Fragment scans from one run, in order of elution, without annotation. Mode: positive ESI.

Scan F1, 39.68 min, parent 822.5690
# Big peaks (> 30 %)
763.5851, 804.6290
# Mid-size peaks (10–30 %)
183.9319, 639.6341, 681.5718, 779.5870
# Small peaks (≤ 10 %)
582.3905, 699.7391, 762.7000, 786.5966

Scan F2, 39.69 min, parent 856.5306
# Big peaks (> 30 %)
184.0731
# Mid-size peaks (10–30 %)
341.3057
# Small peaks (≤ 10 %)
91.0540, 95.0855, 109.1008, 117.0691, 124.9996, 155.0099, 257.7429, 769.3998

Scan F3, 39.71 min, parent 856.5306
# Big peaks (> 30 %)
341.3221, 425.3331, 671.5327, 797.6572, 804.7471, 820.6251, 822.6145, 838.6279
# Mid-size peaks (10–30 %)
679.6584, 802.5612

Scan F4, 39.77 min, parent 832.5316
# Big peaks (> 30 %)
341.3234, 519.5142, 647.6546, 814.6166
# Mid-size peaks (10–30 %)
531.4766, 642.4818, 654.4785, 691.6164, 773.7261, 800.6940

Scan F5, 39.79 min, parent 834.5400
# Big peaks (> 30 %)
341.4224, 521.5159, 575.6702, 644.6005, 649.7309, 674.4506, 693.6862, 775.6273, 816.6582
# Mid-size peaks (10–30 %)
533.4831

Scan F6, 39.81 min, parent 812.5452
# Big peaks (> 30 %)
627.7216, 671.6105, 753.5465, 794.6415
# Mid-size peaks (10–30 %)
184.0483, 762.9036, 780.5786, 795.6785
# Small peaks (≤ 10 %)
754.5496, 794.0137

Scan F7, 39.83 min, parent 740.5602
# Big peaks (> 30 %)
184.0048, 599.6290
# Mid-size peaks (10–30 %)
500.4967
# Small peaks (≤ 10 %)
480.4600, 598.6067, 616.7258, 680.7061, 681.7067, 722.6215, 723.5627

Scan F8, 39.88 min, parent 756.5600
# Big peaks (> 30 %)
184.0039, 615.5452, 738.6340
# Mid-size peaks (10–30 %)
697.5943
# Small peaks (≤ 10 %)
364.3194, 393.3135, 493.5103, 516.4302, 533.6046, 696.5494

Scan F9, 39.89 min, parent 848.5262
# Big peaks (> 30 %)
173.0808, 184.0732, 392.2921, 665.5101
# Mid-size peaks (10–30 %)
219.0864, 294.3154
# Small peaks (≤ 10 %)
99.0438, 129.0544, 201.0759, 789.5009

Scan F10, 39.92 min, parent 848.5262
# Big peaks (> 30 %)
392.3042, 682.5442
# Mid-size peaks (10–30 %)
294.2913, 564.4938, 610.4572, 789.6531, 830.6700
# Small peaks (≤ 10 %)
341.3362, 707.7666, 816.7007

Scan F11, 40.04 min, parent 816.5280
# Big peaks (> 30 %)
184.0731
# Mid-size peaks (10–30 %)
294.3154, 392.2923
# Small peaks (≤ 10 %)
124.9996, 129.0544, 255.1751, 257.1895, 312.3253, 341.3044, 784.4830

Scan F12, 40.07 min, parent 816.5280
# Big peaks (> 30 %)
392.3140, 675.5535, 784.6521, 798.6176
# Mid-size peaks (10–30 %)
183.9927, 757.6309, 764.6978, 780.6054, 782.6584
# Small peaks (≤ 10 %)
626.5137

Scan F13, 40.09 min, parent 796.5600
# Big peaks (> 30 %)
737.6337, 778.6709
# Mid-size peaks (10–30 %)
184.0256, 655.6456, 698.6815, 708.7085
# Small peaks (≤ 10 %)
512.3090, 530.4101, 613.7237, 779.7220

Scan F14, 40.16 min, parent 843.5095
# Big peaks (> 30 %)
120.9659, 184.0730, 337.2739, 339.2887, 387.2886, 409.2715, 507.2470
# Mid-size peaks (10–30 %)
385.2737, 457.2330, 505.2323

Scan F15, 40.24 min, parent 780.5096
# Big peaks (> 30 %)
183.9897, 639.6249, 721.5947, 762.6081
# Small peaks (≤ 10 %)
389.2060, 392.4014, 512.3059, 540.3992, 597.6434, 720.9387

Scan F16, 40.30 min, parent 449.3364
# Big peaks (> 30 %)
431.4535
# Mid-size peaks (10–30 %)
389.3330, 404.3747, 432.5190, 433.7855, 434.9262
# Small peaks (≤ 10 %)
315.6812, 391.4450, 403.4043, 421.4909

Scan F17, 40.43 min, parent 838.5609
# Big peaks (> 30 %)
653.7401, 778.7043, 779.6582, 795.6399, 820.6794
# Mid-size peaks (10–30 %)
697.7137, 715.6677, 796.6920, 802.7697, 806.7119

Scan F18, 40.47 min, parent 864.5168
# Big peaks (> 30 %)
341.3582, 439.3884, 485.4715, 509.3860, 626.6000, 698.5068, 723.7321, 804.7683, 805.6544, 846.6133

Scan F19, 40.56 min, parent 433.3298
# Big peaks (> 30 %)
85.0013, 127.0710, 141.0851, 275.0986, 289.1548, 293.1861, 307.2719
# Mid-size peaks (10–30 %)
99.0989, 167.0802, 415.4825

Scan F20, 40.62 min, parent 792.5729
# Big peaks (> 30 %)
774.7646
# Mid-size peaks (10–30 %)
184.0352, 758.7537
# Small peaks (≤ 10 %)
621.6292, 636.5129, 650.6365, 651.6929, 756.7541, 760.7017, 775.8839

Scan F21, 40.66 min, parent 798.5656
# Big peaks (> 30 %)
183.9895, 739.5663, 780.6570
# Mid-size peaks (10–30 %)
558.4718, 657.5739, 738.6235
# Small peaks (≤ 10 %)
578.4627, 615.5794, 762.6047, 764.6310

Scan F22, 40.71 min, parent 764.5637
# Big peaks (> 30 %)
184.0171, 623.6329
# Mid-size peaks (10–30 %)
524.4071, 746.6725
# Small peaks (≤ 10 %)
293.2334, 401.3789, 404.2946, 480.4710, 640.7055, 721.5845

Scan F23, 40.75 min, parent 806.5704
# Big peaks (> 30 %)
184.0367, 665.6835, 747.6830, 788.7509
# Mid-size peaks (10–30 %)
746.6776, 774.6800
# Small peaks (≤ 10 %)
566.4847, 621.6279, 763.7230, 788.1325

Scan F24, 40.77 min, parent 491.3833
# Big peaks (> 30 %)
473.5020
# Mid-size peaks (10–30 %)
263.1324, 319.2611, 431.4390, 437.0322, 461.3430, 465.3760, 474.4814, 476.4668, 482.6753

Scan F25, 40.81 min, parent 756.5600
# Big peaks (> 30 %)
184.0078, 615.5654
# Mid-size peaks (10–30 %)
516.4468, 738.5997
# Small peaks (≤ 10 %)
364.3315, 393.3698, 480.3698, 533.4855, 697.6750, 720.6786

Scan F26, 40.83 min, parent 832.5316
# Big peaks (> 30 %)
341.3461, 647.6419, 691.6951, 773.6931, 800.6093, 814.6620
# Mid-size peaks (10–30 %)
439.4786, 453.4981, 465.4194, 782.7597

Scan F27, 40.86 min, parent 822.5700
# Big peaks (> 30 %)
184.0732
# Mid-size peaks (10–30 %)
639.4939, 681.5060
# Small peaks (≤ 10 %)
104.1068, 124.9997, 663.4966, 699.5145, 763.4872, 779.4828, 822.5590

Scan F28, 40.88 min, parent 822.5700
# Big peaks (> 30 %)
681.6007, 763.5231, 779.6583, 804.6328
# Mid-size peaks (10–30 %)
183.9981
# Small peaks (≤ 10 %)
639.5977, 699.7079, 704.6431, 734.6673, 786.6800

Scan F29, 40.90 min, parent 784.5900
# Big peaks (> 30 %)
643.5892, 766.6544
# Mid-size peaks (10–30 %)
183.9758, 599.6033
# Small peaks (≤ 10 %)
392.4109, 393.3363, 544.3901, 625.6970, 661.6112, 741.4761

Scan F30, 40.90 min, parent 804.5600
# Big peaks (> 30 %)
184.0731, 621.4844, 745.4771
# Small peaks (≤ 10 %)
146.9817, 185.0768, 619.5280, 620.4698, 645.4850, 663.4949, 744.4655

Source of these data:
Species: Papio anubis
MS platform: LTQ Orbitrap Velos (Thermo Scientific)
Preparation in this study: Lipid extraction from fetal left ventricle tissue; nanoACQUITY UPLC HSS T3 reverse-phase column, positive ESI, LTQ Orbitrap Velos, m/z 200-2000.
Material: fetal cardiac tissue
Study: MetaboLights MTBLS426 - GNPS Sexual dimorphism in the fetal cardiac response to maternal nutrient restriction.
